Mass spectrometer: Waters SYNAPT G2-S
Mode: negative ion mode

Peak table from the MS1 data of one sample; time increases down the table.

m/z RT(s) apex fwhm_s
195.064 205 2.4e3 20
451.148 205 2.0e3 57
303.083 205 1.6e3 32
214.999 209 1.0e5 12
135.044 209 2.6e4 20
459.140 209 2.1e4 15
449.193 209 1.9e4 15
245.045 209 1.6e4 20
481.121 209 6.1e3 20
471.175 209 4.6e3 28
339.066 209 3.5e3 25
253.103 209 2.7e3 32
447.177 209 2.1e3 15
385.160 209 2.0e3 20
361.047 209 1.9e3 25
283.114 209 1.7e3 15
371.089 209 1.6e3 28
361.143 214 2.9e4 12
248.092 214 1.7e4 20
197.079 214 1.5e4 13
219.061 214 1.0e4 13
383.125 214 9.7e3 17
153.091 214 4.1e3 17
191.069 214 3.0e3 17
141.091 214 2.9e3 20
131.036 214 1.9e3 13
399.121 214 1.9e3 17
269.146 217 1.7e4 23
391.095 217 5.3e3 40
245.136 217 3.9e3 28
379.097 217 3.7e3 20
445.173 217 2.8e3 32
201.111 217 2.4e3 17
413.076 217 2.3e3 13
347.164 217 1.9e3 20
185.080 217 1.8e3 17
257.147 222 5.4e4 21
383.090 222 1.1e4 21
273.003 222 8.2e3 17
387.195 222 7.8e3 17
207.062 222 7.5e3 17
243.120 222 5.9e3 17
333.059 222 3.3e3 28
265.102 222 2.3e3 21
313.033 222 2.3e3 32
405.073 222 2.1e3 17
313.087 225 5.2e4 21
335.069 225 1.9e4 28
367.096 225 7.4e3 17
231.121 225 5.3e3 25
193.048 225 3.6e3 20
495.213 225 3.3e3 17
381.111 225 2.5e3 25
171.101 225 2.0e3 20
325.088 230 5.7e4 15
393.073 230 1.6e4 15
385.162 230 1.5e4 15
113.024 230 1.0e4 15
447.214 230 2.5e3 12
295.024 234 1.5e5 25
229.015 234 2.4e4 17
459.141 234 2.2e4 17
481.122 234 8.6e3 17
216.122 234 7.7e3 20
215.069 234 6.0e3 20
335.129 234 4.6e3 17
149.059 234 2.7e3 15
171.080 234 2.5e3 23
283.114 234 2.3e3 20
377.138 234 1.9e3 32
273.040 237 1.0e4 15
457.126 237 7.8e3 12
453.131 237 4.3e3 15
197.080 237 3.7e3 15
479.107 237 3.6e3 15
245.136 237 2.6e3 20
201.021 237 2.4e3 20
399.158 237 2.4e3 15
473.120 237 2.1e3 25
247.152 237 1.7e3 33
425.137 242 6.6e4 13
151.039 242 1.1e4 23
137.060 242 1.1e4 25
391.096 242 9.6e3 13
218.018 242 9.3e3 13
193.033 242 8.0e3 16
219.011 242 4.1e3 13
413.077 242 3.0e3 13
459.081 242 3.0e3 23
541.252 242 1.6e3 28
242.994 245 3.2e3 16
205.048 245 3.1e3 25
397.106 245 2.4e3 16
421.104 245 2.4e3 28
165.054 250 6.4e3 13
241.105 250 5.0e3 16
297.039 250 4.7e3 13
355.043 250 4.1e3 13
263.087 250 2.4e3 20
540.199 250 1.8e3 23
271.024 250 1.7e3 20
447.178 254 2.7e3 20
481.233 254 2.5e3 28
451.114 254 2.2e3 35
375.158 254 2.1e3 16
485.155 258 8.2e4 15
187.095 258 2.4e4 12
507.136 258 2.0e4 12
209.077 258 1.3e4 12
345.149 258 1.0e4 15
259.024 258 6.4e3 12
125.096 258 4.9e3 12
343.134 258 3.0e3 15
279.081 258 2.1e3 12
539.236 258 1.6e3 20
396.104 262 5.4e3 12
427.188 262 4.1e3 16
283.023 262 3.4e3 20
425.136 262 2.1e3 12
433.197 262 1.7e3 23
373.142 265 4.5e3 12
153.090 265 2.6e3 20
325.033 265 2.4e3 20
219.061 265 1.9e3 20
455.181 270 5.9e3 17
525.221 270 4.9e3 12
243.120 270 4.4e3 20
333.201 270 4.1e3 13
449.192 270 3.5e3 41
269.146 274 9.6e5 17
495.212 274 1.3e5 13
337.132 274 3.6e4 17
541.252 274 1.6e4 12
145.060 274 1.5e4 17
361.143 274 1.5e4 17
399.100 274 3.2e3 13
405.115 274 3.1e3 21
368.073 274 2.9e3 13
389.137 274 2.1e3 23
345.149 278 2.3e5 17
405.168 278 1.7e5 13
427.149 278 2.6e4 17
413.134 278 2.2e4 17
485.155 278 2.0e4 13
201.020 278 6.9e3 21
361.179 278 4.2e3 17
507.137 278 4.0e3 20
495.135 278 3.2e3 20
449.098 278 3.0e3 17
481.119 278 2.7e3 25
227.126 278 1.9e3 25
217.015 282 1.2e4 12
347.164 282 1.2e4 25
327.102 282 6.0e3 33
425.136 282 5.2e3 12
385.141 282 4.1e3 28
445.198 282 3.7e3 13
385.178 282 2.8e3 17
425.172 282 1.7e3 20
319.186 287 1.2e5 23
399.176 287 5.5e3 12
363.159 287 2.8e3 20
349.195 287 2.2e3 17
389.083 290 3.1e4 12
509.228 290 2.8e4 16
577.213 290 6.5e3 16
429.186 290 5.8e3 16
385.162 290 1.9e3 25
345.149 293 5.1e4 15
413.134 293 8.7e3 23
393.231 293 2.0e3 12
481.118 293 1.7e3 23
383.163 298 3.8e3 25
199.095 298 2.3e3 20
543.268 302 8.7e3 12
399.123 302 1.9e3 13
239.900 302 1.9e3 176
425.173 306 2.3e4 13
513.222 306 1.1e4 13
229.014 306 5.6e3 13
535.203 306 3.0e3 28
217.015 306 2.2e3 16
243.120 310 1.9e4 16
265.101 310 9.1e3 20
199.131 310 6.9e3 20
433.198 310 5.3e3 16
185.116 310 4.1e3 13
193.033 310 2.4e3 16
389.137 310 2.2e3 13
411.119 310 1.9e3 16
361.143 315 5.2e3 15
235.923 315 1.6e3 223
413.155 318 1.0e4 16
437.099 326 6.7e3 20
174.954 326 3.9e3 189
273.166 326 2.9e3 31
509.227 330 3.0e4 20
199.095 330 8.7e3 12
221.077 330 5.9e3 20
405.168 330 5.5e3 13
400.135 330 4.9e3 23
355.097 334 1.0e4 28
445.180 334 5.5e3 13
439.152 338 1.4e5 12
462.137 338 7.0e3 20
451.115 338 3.4e3 20
219.063 338 3.1e3 25
185.116 338 2.9e3 16
495.212 338 1.8e3 16
413.155 343 2.5e4 16
449.193 343 6.9e3 15
385.143 343 5.3e3 40
419.090 343 5.1e3 15
377.174 343 3.6e3 15
401.138 343 3.2e3 15
155.106 343 3.0e3 28
453.166 346 3.8e3 16
347.164 350 2.6e4 15
415.151 350 3.9e3 20
207.064 350 2.3e3 15
269.146 354 2.7e4 33
243.120 354 3.5e3 17
435.214 354 3.1e3 20
527.274 354 2.9e3 33
419.126 354 2.5e3 28
265.102 354 1.9e3 37
477.223 358 1.8e4 24
199.095 358 1.7e4 28
363.159 358 4.9e3 29
449.194 358 4.3e3 17
499.205 358 3.7e3 25
259.151 358 3.1e3 28
409.140 358 1.7e3 40
541.253 363 6.7e5 17
495.213 363 6.9e4 17
609.238 363 4.6e4 33
445.198 363 3.0e4 17
427.152 363 2.3e4 29
579.230 363 8.5e3 28
677.223 363 7.6e3 29
449.134 363 5.1e3 25
563.234 363 2.2e3 29
503.181 366 2.0e5 17
453.168 366 1.3e5 12
383.146 366 4.1e4 12
439.152 366 2.3e4 13
201.111 366 1.3e4 17
407.184 366 1.3e4 20
317.119 366 7.5e3 17
476.151 366 5.3e3 24
429.187 366 4.8e3 40
385.104 366 3.7e3 17
431.220 366 3.6e3 12
507.138 366 2.9e3 13
548.295 366 2.5e3 17
461.134 366 1.9e3 32
537.222 371 1.5e4 20
497.227 371 1.2e4 20
431.183 371 1.1e4 15
377.174 371 8.1e3 17
223.093 371 4.8e3 24
443.183 371 4.4e3 29
387.195 371 4.0e3 15
505.197 371 2.3e3 29
185.117 371 2.3e3 12
361.144 371 2.2e3 29
403.152 371 2.0e3 29
399.156 371 1.9e3 15
509.197 371 1.6e3 29
462.167 375 5.5e4 24
509.264 375 2.1e4 29
447.214 375 6.6e3 17
344.152 375 6.2e3 17
231.030 375 5.4e3 20
577.212 375 4.6e3 17
411.157 375 3.6e3 25
253.141 375 3.0e3 17
359.128 375 2.1e3 20
246.071 375 1.9e3 29
641.167 375 1.6e3 25
433.199 378 2.0e5 12
213.111 378 1.2e5 12
525.258 378 5.8e4 12
455.180 378 2.9e4 17
235.092 378 2.5e4 15
509.227 378 1.5e4 15
525.221 378 7.8e3 15
425.173 378 6.6e3 15
593.244 378 5.3e3 36
503.238 378 2.9e3 29
405.167 378 2.4e3 24
303.079 378 2.4e3 15
287.145 378 1.8e3 12
539.237 383 4.6e5 15
352.079 383 2.0e5 13
387.158 383 5.5e4 17
272.125 383 4.6e4 13
483.248 383 1.2e4 20
523.242 383 8.1e3 17
481.233 387 4.2e5 22
464.291 387 1.2e5 24
453.166 387 8.8e4 13
193.088 387 5.3e4 24
511.242 387 3.5e4 17
549.218 387 2.5e4 22
437.172 387 1.6e4 12
583.298 387 9.9e3 22
411.193 387 8.9e3 17
532.275 387 8.6e3 24
165.090 387 6.2e3 24
257.135 387 5.8e3 13
475.148 387 3.9e3 25
469.161 387 2.8e3 17
377.211 387 2.7e3 22
367.097 387 2.6e3 20
610.344 387 2.5e3 25
674.304 387 2.2e3 29
273.166 387 2.2e3 29
311.144 387 2.0e3 20
359.164 387 1.9e3 37
279.119 387 1.8e3 29
373.143 391 2.7e4 24
385.161 391 2.5e4 17
477.202 391 6.1e3 24
523.206 391 5.2e3 12
347.179 391 3.9e3 29
474.166 391 3.8e3 32
441.129 391 3.0e3 37
393.109 391 2.7e3 17
415.153 391 2.6e3 29
162.022 391 2.3e3 29
417.167 391 2.2e3 22
403.189 391 1.9e3 37
247.092 391 1.7e3 25
479.218 395 2.8e5 17
405.111 395 1.2e5 12
525.258 395 7.2e4 17
389.174 395 4.2e4 17
329.155 395 3.5e4 12
175.023 395 3.0e4 25
527.201 395 2.7e4 29
443.183 395 2.2e4 17
473.096 395 2.0e4 12
113.024 395 1.7e4 25
505.254 395 1.6e4 25
547.203 395 1.5e4 22
225.110 395 6.6e3 29
457.197 395 5.6e3 29
169.064 395 4.9e3 17
425.135 395 3.7e3 17
331.134 395 3.4e3 17
407.126 395 3.4e3 34
295.161 395 3.1e3 22
539.272 395 2.5e3 24
467.182 400 7.0e4 20
415.189 400 2.8e4 15
507.212 400 1.3e4 15
463.224 400 1.1e4 20
341.118 400 9.9e3 24
300.123 400 7.6e3 12
215.126 400 5.8e3 15
367.206 400 4.1e3 20
429.168 400 4.0e3 20
409.103 400 3.3e3 25
483.175 400 2.8e3 15
643.353 400 2.3e3 29
281.136 400 2.2e3 32
379.205 400 2.1e3 29
401.174 400 1.9e3 29
581.245 400 1.9e3 29
567.265 400 1.6e3 15
485.228 400 1.6e3 61
305.156 403 1.3e5 17
526.236 403 4.4e4 17
528.251 403 2.6e4 20
441.167 403 1.1e4 17
193.033 403 7.0e3 24
487.244 403 4.9e3 17
249.109 403 3.8e3 17
237.108 403 2.2e3 24
465.165 403 2.0e3 44
343.134 407 3.5e4 12
435.214 407 3.3e4 20
481.197 407 2.1e4 15
583.299 407 1.2e4 15
411.119 407 1.2e4 12
413.209 407 1.0e4 15
497.228 407 5.8e3 25
167.106 407 5.3e3 12
413.173 407 4.8e3 41
271.151 407 4.7e3 15
459.213 407 4.5e3 25
227.126 407 4.4e3 15
405.205 407 3.6e3 20
503.180 407 3.6e3 25
532.300 407 3.6e3 32
349.195 407 2.7e3 20
391.226 407 2.4e3 24
462.276 407 2.3e3 20
497.264 407 2.1e3 24
